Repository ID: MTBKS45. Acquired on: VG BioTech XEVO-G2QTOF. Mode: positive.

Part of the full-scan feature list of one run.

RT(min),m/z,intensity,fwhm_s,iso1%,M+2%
11.78,173.079,2.8e2,1,-,-
11.79,764.535,4.7e2,1,53,53
11.79,232.015,2.9e2,1,-,-
11.79,786.452,3.2e2,1,-,-
11.79,787.466,4.6e2,1,-,-
11.79,765.513,3.7e2,1,67,-
11.79,368.292,2.9e2,1,-,-
11.79,413.261,4.0e2,2,-,-
11.79,723.143,2.9e2,1,67,-
11.80,170.096,4.6e2,2,-,-
11.80,182.193,4.0e2,1,-,-
11.80,591.387,3.5e2,0,-,-
11.80,327.193,2.9e2,3,-,-
11.80,231.101,4.2e2,2,-,-
11.81,182.189,2.9e2,1,-,-
11.81,375.212,5.8e2,4,-,-
11.81,289.145,5.1e2,1,-,-
11.81,368.303,4.0e2,1,-,-
11.81,279.096,6.3e2,1,-,-
11.82,217.105,4.8e2,2,-,-
11.82,103.956,2.8e2,1,-,-
11.82,174.130,4.5e2,2,-,-
11.82,207.160,4.4e2,0,-,-
11.82,115.084,3.2e2,1,-,-
11.82,196.067,2.9e2,1,-,-
11.82,139.917,2.9e2,1,-,-
11.82,723.460,2.8e2,2,-,-
11.83,112.088,5.8e2,1,-,-
11.83,195.124,2.7e2,2,-,-
11.84,182.189,6.3e2,1,10,-
11.84,234.019,4.1e2,1,-,-
11.84,391.286,3.8e2,0,-,-
11.84,196.063,3.2e2,2,-,-
11.84,231.097,4.5e2,1,-,-
11.84,359.241,3.7e2,1,-,-
11.84,354.286,3.4e2,2,-,-
11.85,249.206,4.3e2,3,-,-
11.85,409.274,4.3e2,1,-,-
11.85,158.095,3.3e2,2,-,-
11.85,233.079,4.4e2,5,-,-
